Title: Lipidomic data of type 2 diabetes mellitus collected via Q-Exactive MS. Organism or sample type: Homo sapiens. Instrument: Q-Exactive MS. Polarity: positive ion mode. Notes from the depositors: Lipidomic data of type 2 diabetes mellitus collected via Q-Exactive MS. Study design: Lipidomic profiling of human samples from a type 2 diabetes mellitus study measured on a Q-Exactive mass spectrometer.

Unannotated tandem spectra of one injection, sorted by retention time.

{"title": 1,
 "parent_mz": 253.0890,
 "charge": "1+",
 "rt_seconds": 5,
 "peaks": [[59.0611, 100], [108.9268, 27], [116.9681, 42], [126.9370, 4], [132.9627, 8], [168.9838, 17], [195.0361, 51]]}

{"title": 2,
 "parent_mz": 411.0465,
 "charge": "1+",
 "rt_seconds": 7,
 "peaks": [[59.0611, 21], [92.0216, 14], [217.0178, 100]]}

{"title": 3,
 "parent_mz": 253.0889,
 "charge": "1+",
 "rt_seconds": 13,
 "peaks": [[59.0611, 100], [108.9269, 25], [116.9681, 44], [132.9627, 6], [168.9837, 17], [195.0359, 45]]}

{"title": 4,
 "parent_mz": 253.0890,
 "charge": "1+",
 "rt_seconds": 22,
 "peaks": [[59.0611, 100], [108.9267, 24], [116.9681, 48], [132.9627, 10], [168.9838, 16], [195.0358, 49]]}

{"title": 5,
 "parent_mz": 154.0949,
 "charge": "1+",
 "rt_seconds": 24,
 "peaks": [[98.0968, 4], [98.9844, 3], [102.8709, 2], [109.0759, 3], [111.0915, 5], [112.0952, 5], [116.9681, 5], [121.1164, 2], [124.0993, 3], [126.1023, 3], [136.0862, 2], [137.1071, 3], [154.0961, 100]]}

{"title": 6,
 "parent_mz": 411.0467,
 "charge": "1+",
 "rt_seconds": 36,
 "peaks": [[59.0611, 17], [92.0220, 18], [217.0176, 100]]}

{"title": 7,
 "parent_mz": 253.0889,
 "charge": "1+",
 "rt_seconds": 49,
 "peaks": [[59.0612, 100], [108.9267, 26], [116.9681, 44], [126.9372, 5], [132.9630, 9], [168.9838, 18], [195.0359, 46]]}

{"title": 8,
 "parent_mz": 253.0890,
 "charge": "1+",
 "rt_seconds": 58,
 "peaks": [[59.0612, 100], [92.0202, 5], [108.9267, 33], [116.9681, 48], [126.9368, 4], [132.9630, 9], [168.9838, 19], [195.0360, 46]]}

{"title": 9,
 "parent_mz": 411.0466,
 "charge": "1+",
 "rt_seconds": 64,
 "peaks": [[59.0612, 14], [92.0215, 10], [217.0177, 100]]}

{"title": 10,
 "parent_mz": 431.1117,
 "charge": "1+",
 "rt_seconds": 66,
 "peaks": [[85.0652, 4], [90.9772, 5], [116.9681, 100], [134.9787, 5], [152.9885, 5], [195.0361, 72], [237.0827, 73]]}

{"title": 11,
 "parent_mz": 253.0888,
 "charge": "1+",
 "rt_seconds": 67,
 "peaks": [[59.0611, 100], [108.9267, 40], [116.9681, 68], [126.9371, 4], [132.9627, 13], [150.9557, 5], [168.9840, 24], [195.0357, 47]]}

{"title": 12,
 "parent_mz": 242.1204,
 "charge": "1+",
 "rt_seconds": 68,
 "peaks": [[76.8845, 3], [83.9351, 3], [92.0204, 5], [98.9759, 14], [106.0656, 37], [116.9860, 7], [218.7711, 3], [242.1203, 100]]}

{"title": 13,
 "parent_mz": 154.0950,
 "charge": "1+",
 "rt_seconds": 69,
 "peaks": [[56.0503, 3], [58.0656, 3], [69.0705, 3], [73.0764, 3], [92.0219, 8], [116.8844, 3], [116.9678, 5], [124.0990, 5], [154.0959, 100]]}

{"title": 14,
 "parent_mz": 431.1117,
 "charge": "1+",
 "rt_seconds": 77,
 "peaks": [[92.0212, 11], [116.9681, 100], [134.9787, 5], [195.0360, 70], [237.0827, 69]]}

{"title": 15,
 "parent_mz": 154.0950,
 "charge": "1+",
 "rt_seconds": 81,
 "peaks": [[73.0767, 3], [91.9901, 3], [98.0968, 6], [111.0919, 8], [124.0998, 4], [127.0511, 4], [137.1070, 4], [147.1344, 3], [154.0959, 100]]}

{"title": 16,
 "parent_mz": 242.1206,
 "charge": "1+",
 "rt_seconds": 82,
 "peaks": [[66.9629, 3], [71.9254, 3], [75.0738, 3], [98.9758, 30], [106.0652, 26], [116.9859, 7], [152.1113, 4], [154.8959, 4], [201.0449, 4], [237.0206, 4], [242.1202, 100]]}

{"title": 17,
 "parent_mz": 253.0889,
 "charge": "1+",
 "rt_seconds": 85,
 "peaks": [[59.0612, 100], [108.9268, 23], [116.9681, 54], [132.9630, 7], [168.9840, 16], [195.0360, 34]]}

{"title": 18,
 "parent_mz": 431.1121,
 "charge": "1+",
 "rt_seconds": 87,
 "peaks": [[92.0191, 4], [92.0238, 5], [116.9682, 100], [134.9788, 6], [195.0361, 85], [237.0828, 77]]}

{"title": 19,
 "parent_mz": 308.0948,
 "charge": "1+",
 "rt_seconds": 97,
 "peaks": [[114.0664, 22], [116.9681, 70], [195.0360, 100]]}

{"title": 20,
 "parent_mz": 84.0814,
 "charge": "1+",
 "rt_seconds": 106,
 "peaks": [[53.0030, 100], [53.9982, 5], [55.0551, 46], [67.9901, 11], [84.0815, 89]]}

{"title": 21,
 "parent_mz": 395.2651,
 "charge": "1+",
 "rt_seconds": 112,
 "peaks": [[57.0706, 8], [234.1234, 4], [318.1809, 52], [319.1841, 4], [350.2070, 100], [351.2102, 9], [395.2671, 10]]}

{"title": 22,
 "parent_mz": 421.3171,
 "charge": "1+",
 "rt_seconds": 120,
 "peaks": [[209.1282, 5], [292.2016, 5], [293.1849, 6], [302.1859, 10], [376.2589, 100], [377.2619, 10], [421.3167, 18]]}

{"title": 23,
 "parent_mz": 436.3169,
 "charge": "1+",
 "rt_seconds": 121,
 "peaks": [[57.0707, 5], [209.1282, 5], [292.2015, 5], [293.1845, 5], [302.1858, 10], [376.2589, 100], [377.2619, 11]]}

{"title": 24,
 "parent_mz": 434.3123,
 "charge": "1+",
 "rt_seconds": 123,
 "peaks": [[59.0611, 100], [119.0856, 15], [120.0889, 8], [135.0804, 4], [376.2589, 14], [434.3124, 14]]}

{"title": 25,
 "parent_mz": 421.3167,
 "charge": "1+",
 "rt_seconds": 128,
 "peaks": [[293.1844, 5], [302.1861, 8], [376.2590, 100], [377.2621, 11], [421.3168, 18]]}

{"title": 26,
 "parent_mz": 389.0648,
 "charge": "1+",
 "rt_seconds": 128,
 "peaks": [[83.0496, 5], [116.9681, 96], [159.0203, 9], [175.0152, 13], [176.0185, 8], [195.0359, 100], [215.0829, 7], [331.1307, 4], [332.1332, 16], [333.1356, 4]]}

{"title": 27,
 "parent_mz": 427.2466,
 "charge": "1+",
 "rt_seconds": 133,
 "peaks": [[57.0707, 11], [59.0499, 16], [89.0602, 9], [326.1624, 8], [336.1468, 6], [410.2200, 100], [411.2233, 7]]}

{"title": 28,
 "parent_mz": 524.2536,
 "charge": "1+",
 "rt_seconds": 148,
 "peaks": [[83.0497, 10], [117.0102, 8], [165.0310, 11], [175.0153, 15], [231.0780, 4], [275.0676, 6], [331.1301, 34], [377.0910, 10], [387.1925, 14], [395.1015, 21], [433.1537, 13], [451.1642, 100], [452.1677, 7]]}

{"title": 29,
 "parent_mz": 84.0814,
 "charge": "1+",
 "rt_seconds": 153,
 "peaks": [[50.9643, 5], [53.0031, 100], [53.9982, 6], [54.0109, 9], [55.0187, 5], [55.0551, 87], [60.9117, 5], [67.9898, 12], [84.0813, 80]]}

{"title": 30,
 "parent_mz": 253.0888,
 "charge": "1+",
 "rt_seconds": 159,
 "peaks": [[59.0612, 100], [92.0203, 9], [108.9267, 27], [116.9682, 48], [132.9629, 10], [150.9558, 7], [168.9840, 18], [195.0360, 36]]}

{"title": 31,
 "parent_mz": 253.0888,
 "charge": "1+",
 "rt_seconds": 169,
 "peaks": [[59.0612, 100], [81.0703, 5], [108.9267, 22], [116.9681, 48], [132.9630, 10], [168.9838, 15], [195.0360, 38]]}

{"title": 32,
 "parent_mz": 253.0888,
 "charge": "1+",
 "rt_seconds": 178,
 "peaks": [[59.0611, 100], [108.9268, 30], [116.9681, 50], [126.9370, 5], [132.9629, 6], [168.9841, 20], [195.0357, 41]]}

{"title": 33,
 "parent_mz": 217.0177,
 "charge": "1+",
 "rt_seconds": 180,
 "peaks": [[80.9483, 5], [86.0968, 15], [92.0215, 7], [116.9683, 4], [130.0320, 5], [136.1352, 4], [157.0763, 4], [170.1173, 6], [217.0178, 100]]}

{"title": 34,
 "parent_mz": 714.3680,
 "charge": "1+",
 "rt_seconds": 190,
 "peaks": [[59.0499, 4], [86.0969, 13], [89.0602, 4], [124.9999, 7], [184.0731, 100], [520.3396, 22]]}

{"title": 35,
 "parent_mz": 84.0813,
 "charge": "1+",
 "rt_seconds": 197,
 "peaks": [[53.0030, 100], [54.0424, 4], [55.0551, 67], [55.9720, 4], [67.9901, 10], [84.0813, 66]]}

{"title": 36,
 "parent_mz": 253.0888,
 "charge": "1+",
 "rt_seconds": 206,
 "peaks": [[59.0612, 100], [108.9267, 28], [116.9681, 50], [132.9629, 8], [168.9837, 19], [195.0361, 43]]}

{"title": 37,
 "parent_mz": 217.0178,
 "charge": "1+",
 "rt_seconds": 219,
 "peaks": [[74.0969, 6], [86.0970, 14], [92.0189, 20], [92.0247, 12], [116.9677, 8], [130.0319, 21], [155.0703, 9], [157.0755, 6], [170.1170, 11], [217.0179, 100]]}

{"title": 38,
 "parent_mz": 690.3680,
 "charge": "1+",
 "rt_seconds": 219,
 "peaks": [[86.0969, 12], [124.9997, 6], [184.0730, 100], [496.3392, 23]]}

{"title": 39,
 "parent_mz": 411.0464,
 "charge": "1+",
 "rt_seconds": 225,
 "peaks": [[59.0612, 12], [98.9846, 4], [155.0103, 16], [217.0178, 100], [393.2398, 6]]}

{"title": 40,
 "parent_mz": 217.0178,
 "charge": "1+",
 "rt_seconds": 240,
 "peaks": [[74.0970, 9], [74.9527, 5], [78.0684, 5], [79.9755, 5], [82.0549, 5], [86.0968, 10], [128.1069, 8], [130.0325, 12], [170.1174, 9], [217.0179, 100]]}

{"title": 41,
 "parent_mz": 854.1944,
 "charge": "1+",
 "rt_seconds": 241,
 "peaks": [[89.0601, 11], [104.1073, 4], [500.1259, 6], [511.1587, 37], [555.1479, 8], [559.1414, 22], [560.1490, 7], [570.1705, 23], [572.1490, 7], [614.1602, 100], [615.1630, 14], [632.1667, 7], [660.1666, 19], [808.1874, 12]]}

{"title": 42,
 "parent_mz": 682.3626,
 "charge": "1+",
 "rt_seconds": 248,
 "peaks": [[57.0707, 17], [83.0497, 20], [92.0220, 6], [147.1167, 16], [239.0473, 8], [337.0230, 56], [393.0855, 28], [469.1205, 10], [525.1797, 39], [581.2422, 74], [582.2499, 6], [637.3043, 90], [638.3088, 11], [682.3623, 100]]}

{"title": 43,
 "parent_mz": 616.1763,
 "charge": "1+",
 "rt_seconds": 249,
 "peaks": [[498.1496, 30], [499.1512, 3], [557.1629, 49], [558.1654, 7], [616.1760, 100]]}

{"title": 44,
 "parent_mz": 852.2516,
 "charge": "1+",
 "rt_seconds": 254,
 "peaks": [[89.0601, 5], [217.0178, 19], [498.1496, 12], [557.1624, 40], [558.1669, 8], [616.1759, 100], [617.1783, 19], [659.2872, 5], [852.2460, 5]]}

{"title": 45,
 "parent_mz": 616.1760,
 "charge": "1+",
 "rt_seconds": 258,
 "peaks": [[61.9076, 3], [497.1427, 2], [498.1494, 34], [499.1540, 4], [557.1628, 54], [558.1659, 7], [616.1758, 100]]}

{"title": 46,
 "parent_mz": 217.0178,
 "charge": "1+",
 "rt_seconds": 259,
 "peaks": [[61.9384, 3], [80.9482, 14], [92.0191, 6], [92.0239, 4], [116.9684, 4], [128.1077, 4], [130.0317, 6], [170.1162, 5], [173.0805, 4], [211.1742, 4], [217.0177, 100]]}

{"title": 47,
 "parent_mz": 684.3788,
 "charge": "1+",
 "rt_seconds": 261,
 "peaks": [[83.0497, 30], [117.0101, 35], [147.0202, 13], [175.0152, 47], [181.0257, 31], [275.0672, 12], [331.1301, 94], [369.1823, 17], [377.0906, 33], [387.1925, 39], [433.1535, 87], [639.3202, 100], [640.3231, 15], [684.3776, 55]]}

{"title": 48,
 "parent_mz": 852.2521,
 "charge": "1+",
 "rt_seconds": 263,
 "peaks": [[498.1493, 17], [557.1627, 44], [558.1628, 6], [616.1759, 100], [617.1783, 16], [852.2513, 8]]}

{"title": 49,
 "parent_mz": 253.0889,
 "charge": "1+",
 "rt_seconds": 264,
 "peaks": [[59.0611, 100], [81.0703, 10], [108.9268, 51], [116.9681, 65], [126.9371, 11], [132.9629, 13], [168.9839, 28], [195.0360, 49]]}

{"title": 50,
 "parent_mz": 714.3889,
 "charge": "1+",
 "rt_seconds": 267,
 "peaks": [[83.0483, 44], [147.1165, 9], [181.0258, 78], [189.0308, 19], [227.0463, 17], [245.0931, 7], [283.1096, 11], [313.1194, 36], [369.1822, 63], [557.2066, 25], [613.2681, 34], [669.3308, 100], [670.3341, 16], [714.3882, 30]]}

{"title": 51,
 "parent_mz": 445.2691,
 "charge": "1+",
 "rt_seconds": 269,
 "peaks": [[92.0230, 9], [136.0755, 15], [144.0654, 17], [159.0274, 18], [165.0538, 4], [182.0812, 10], [399.3220, 7], [409.2920, 100], [410.2928, 13], [445.2691, 69]]}

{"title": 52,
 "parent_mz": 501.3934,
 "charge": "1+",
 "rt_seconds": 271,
 "peaks": [[57.0707, 12], [67.0548, 22], [81.0703, 20], [92.0235, 19], [93.0700, 9], [95.0859, 85], [107.0855, 11], [109.1012, 32], [121.1011, 20], [123.1167, 17], [135.1172, 9], [465.3715, 9], [483.3819, 21], [501.3916, 100]]}

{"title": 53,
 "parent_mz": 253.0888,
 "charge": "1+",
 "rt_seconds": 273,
 "peaks": [[59.0612, 100], [108.9268, 35], [116.9681, 56], [126.9370, 5], [132.9627, 10], [168.9838, 21], [195.0359, 48]]}

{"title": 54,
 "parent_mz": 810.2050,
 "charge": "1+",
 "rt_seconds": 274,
 "peaks": [[498.1491, 13], [557.1628, 41], [558.1656, 5], [616.1758, 100], [617.1789, 14], [810.2048, 5]]}

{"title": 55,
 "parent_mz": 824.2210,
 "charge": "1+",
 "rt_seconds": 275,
 "peaks": [[70.0221, 5], [498.1495, 15], [557.1625, 21], [571.1782, 20], [630.1913, 100], [631.1945, 14], [824.2217, 5]]}

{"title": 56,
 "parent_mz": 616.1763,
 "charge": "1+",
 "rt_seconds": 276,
 "peaks": [[61.9076, 2], [422.2631, 4], [497.1433, 2], [498.1493, 34], [499.1526, 4], [557.1625, 51], [558.1667, 6], [616.1755, 100]]}

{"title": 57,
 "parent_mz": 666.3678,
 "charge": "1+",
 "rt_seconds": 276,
 "peaks": [[69.0353, 4], [83.0496, 12], [184.0732, 5], [433.1538, 15], [565.2471, 13], [621.3098, 100], [622.3126, 14], [666.3672, 4]]}

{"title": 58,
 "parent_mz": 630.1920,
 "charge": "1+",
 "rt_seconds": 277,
 "peaks": [[70.0179, 2], [70.0221, 4], [100.1123, 2], [483.1294, 1], [497.1404, 2], [498.1494, 32], [499.1544, 8], [557.1625, 26], [558.1658, 4], [571.1783, 22], [572.1819, 3], [630.1913, 100]]}

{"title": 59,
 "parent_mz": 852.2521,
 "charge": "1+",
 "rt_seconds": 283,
 "peaks": [[184.0731, 9], [498.1500, 14], [557.1636, 45], [616.1758, 100], [617.1786, 20]]}

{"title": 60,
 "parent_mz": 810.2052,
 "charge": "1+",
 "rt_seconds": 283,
 "peaks": [[184.0730, 11], [498.1493, 14], [557.1624, 40], [558.1646, 6], [616.1758, 100], [617.1793, 14], [810.2065, 6]]}

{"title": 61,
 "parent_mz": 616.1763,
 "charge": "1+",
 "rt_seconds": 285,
 "peaks": [[92.0226, 4], [146.9818, 5], [159.0273, 10], [195.0365, 3], [217.0182, 6], [421.2565, 3], [498.1501, 30], [499.1568, 6], [547.3541, 5], [557.1628, 48], [558.1642, 6], [616.1757, 100]]}

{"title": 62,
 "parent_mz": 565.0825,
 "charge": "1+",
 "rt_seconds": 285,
 "peaks": [[89.0601, 13], [92.0229, 4], [116.9681, 59], [118.9838, 5], [133.0862, 5], [195.0360, 100], [196.0394, 4], [268.9492, 9], [310.9962, 6], [329.0057, 10], [371.0539, 58]]}

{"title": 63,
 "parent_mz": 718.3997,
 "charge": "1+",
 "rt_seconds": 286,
 "peaks": [[86.0969, 12], [124.9998, 7], [184.0730, 100], [524.3705, 23]]}

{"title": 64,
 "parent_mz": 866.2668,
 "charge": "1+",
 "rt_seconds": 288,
 "peaks": [[92.0222, 9], [498.1502, 18], [557.1639, 22], [571.1773, 18], [630.1913, 100], [631.1946, 14]]}

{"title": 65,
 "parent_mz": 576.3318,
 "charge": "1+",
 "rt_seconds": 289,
 "peaks": [[59.0611, 8], [73.0290, 4], [92.0193, 14], [116.9681, 24], [119.0856, 100], [120.0887, 4], [133.0649, 15], [146.0924, 5], [195.0361, 37], [196.0391, 10], [340.3936, 18], [531.2731, 10]]}

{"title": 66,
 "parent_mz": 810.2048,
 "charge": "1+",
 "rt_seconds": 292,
 "peaks": [[184.0733, 12], [498.1490, 12], [557.1635, 39], [558.1672, 7], [616.1761, 100], [617.1784, 14], [810.2065, 4]]}

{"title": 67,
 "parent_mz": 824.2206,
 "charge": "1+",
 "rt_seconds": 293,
 "peaks": [[70.0222, 4], [184.0728, 5], [498.1499, 18], [557.1632, 24], [558.1669, 4], [571.1789, 20], [630.1915, 100], [631.1949, 15], [824.2170, 5]]}

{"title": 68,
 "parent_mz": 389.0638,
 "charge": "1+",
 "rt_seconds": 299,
 "peaks": [[104.0531, 10], [116.9681, 91], [133.0315, 5], [150.0581, 12], [195.0359, 100]]}

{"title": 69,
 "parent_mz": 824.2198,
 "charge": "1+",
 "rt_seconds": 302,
 "peaks": [[70.0221, 4], [92.0201, 5], [498.1496, 15], [557.1616, 18], [571.1779, 18], [630.1913, 100], [631.1942, 19], [824.2171, 5]]}

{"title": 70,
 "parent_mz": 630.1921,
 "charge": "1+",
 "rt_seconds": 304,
 "peaks": [[70.0219, 4], [92.0223, 4], [104.1073, 8], [195.0367, 3], [331.1021, 21], [332.1055, 3], [343.1024, 6], [498.1494, 31], [499.1560, 6], [557.1625, 23], [558.1602, 2], [571.1770, 25], [572.1809, 2], [630.1906, 100]]}

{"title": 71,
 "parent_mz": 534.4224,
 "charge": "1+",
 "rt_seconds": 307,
 "peaks": [[116.9681, 89], [134.9786, 9], [152.9891, 5], [195.0360, 93], [237.0826, 100], [298.3465, 39], [299.3493, 4]]}

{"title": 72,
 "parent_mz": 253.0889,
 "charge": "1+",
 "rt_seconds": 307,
 "peaks": [[59.0612, 100], [92.0201, 7], [108.9267, 23], [116.9681, 47], [132.9626, 7], [168.9837, 15], [195.0361, 44]]}

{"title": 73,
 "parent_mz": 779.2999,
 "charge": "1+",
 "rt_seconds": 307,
 "peaks": [[92.0209, 6], [116.9681, 16], [195.0360, 22], [271.1445, 4], [299.1386, 100], [300.1421, 8]]}

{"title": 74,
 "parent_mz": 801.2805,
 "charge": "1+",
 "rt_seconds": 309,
 "peaks": [[92.0224, 21], [277.1307, 10], [309.1207, 100], [310.1250, 5], [321.1200, 14], [607.2519, 61], [608.2539, 4]]}

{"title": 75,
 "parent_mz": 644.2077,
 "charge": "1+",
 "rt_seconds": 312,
 "peaks": [[59.0611, 12], [73.0290, 2], [89.0602, 5], [92.0215, 15], [116.9682, 3], [195.0372, 10], [299.1385, 28], [300.1426, 4], [498.1493, 37], [499.1550, 10], [571.1793, 49], [572.1835, 9], [585.2783, 2], [644.2072, 100]]}

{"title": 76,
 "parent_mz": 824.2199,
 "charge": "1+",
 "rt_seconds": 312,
 "peaks": [[70.0221, 5], [92.0190, 5], [184.0730, 6], [498.1490, 13], [557.1631, 18], [571.1793, 16], [630.1913, 100], [631.1940, 13]]}

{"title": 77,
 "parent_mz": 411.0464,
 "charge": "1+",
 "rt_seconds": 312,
 "peaks": [[104.0709, 31], [146.0922, 58], [217.0177, 100]]}

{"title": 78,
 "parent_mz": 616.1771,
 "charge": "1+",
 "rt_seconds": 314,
 "peaks": [[73.0287, 3], [92.0207, 4], [95.0860, 2], [260.9766, 2], [329.0988, 2], [498.1495, 25], [499.1522, 3], [557.1634, 42], [558.1668, 7], [600.4348, 2], [616.1765, 100]]}

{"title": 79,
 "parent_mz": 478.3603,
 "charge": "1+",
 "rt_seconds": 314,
 "peaks": [[116.9681, 70], [195.0360, 100], [284.3311, 24]]}

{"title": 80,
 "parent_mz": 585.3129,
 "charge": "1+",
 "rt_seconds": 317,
 "peaks": [[116.9681, 69], [195.0359, 100], [299.1386, 56], [300.1433, 6]]}

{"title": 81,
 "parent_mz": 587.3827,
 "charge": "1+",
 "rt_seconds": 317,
 "peaks": [[92.0205, 5], [104.1073, 5], [116.9681, 35], [117.9716, 5], [120.0809, 100], [180.1019, 39], [195.0359, 38], [196.0393, 11], [217.0182, 7], [299.1392, 11], [300.1427, 9], [393.0355, 9], [408.2884, 6]]}

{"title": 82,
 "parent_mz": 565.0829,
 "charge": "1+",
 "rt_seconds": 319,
 "peaks": [[89.0602, 8], [116.9681, 58], [133.0857, 4], [159.0142, 4], [195.0360, 100], [268.9493, 7], [310.9969, 5], [329.0068, 9], [371.0540, 60]]}

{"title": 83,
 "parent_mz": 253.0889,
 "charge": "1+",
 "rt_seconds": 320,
 "peaks": [[59.0612, 100], [92.0203, 5], [108.9268, 40], [116.9681, 53], [126.9371, 7], [132.9628, 11], [168.9836, 25], [195.0360, 43]]}

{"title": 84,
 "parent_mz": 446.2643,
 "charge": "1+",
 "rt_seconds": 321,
 "peaks": [[71.0860, 4], [149.0231, 19], [410.2872, 100], [411.2893, 10], [446.2640, 92]]}

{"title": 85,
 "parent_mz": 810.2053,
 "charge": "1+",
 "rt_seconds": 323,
 "peaks": [[184.0733, 10], [498.1501, 10], [557.1631, 41], [558.1674, 7], [616.1760, 100], [617.1782, 15], [810.1990, 6]]}

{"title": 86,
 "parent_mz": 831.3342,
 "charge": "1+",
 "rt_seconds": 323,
 "peaks": [[86.0968, 5], [116.9681, 76], [184.0730, 23], [195.0359, 100]]}

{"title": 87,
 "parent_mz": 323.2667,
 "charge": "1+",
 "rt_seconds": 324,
 "peaks": [[55.0551, 4], [62.9825, 10], [83.0221, 100], [83.0860, 4], [92.0236, 4], [240.2679, 17], [263.2341, 20], [323.2667, 52]]}

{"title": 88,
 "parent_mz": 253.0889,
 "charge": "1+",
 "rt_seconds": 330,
 "peaks": [[59.0611, 100], [92.0205, 6], [108.9267, 47], [116.9681, 51], [126.9370, 7], [132.9630, 14], [168.9838, 30], [195.0359, 49]]}

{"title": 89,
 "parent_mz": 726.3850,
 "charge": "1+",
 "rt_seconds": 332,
 "peaks": [[92.0192, 7], [92.0239, 5], [116.9681, 5], [347.1370, 7], [446.1682, 17], [599.9106, 4], [642.0831, 4], [672.3943, 14], [690.4079, 99], [691.4039, 15], [726.3826, 100]]}

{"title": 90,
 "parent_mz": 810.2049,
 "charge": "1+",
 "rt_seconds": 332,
 "peaks": [[184.0731, 13], [498.1510, 12], [557.1625, 38], [558.1625, 6], [616.1757, 100], [617.1791, 13]]}

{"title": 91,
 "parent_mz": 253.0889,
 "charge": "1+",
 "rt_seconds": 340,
 "peaks": [[59.0612, 100], [108.9267, 11], [116.9681, 43], [168.9837, 8], [195.0359, 43]]}
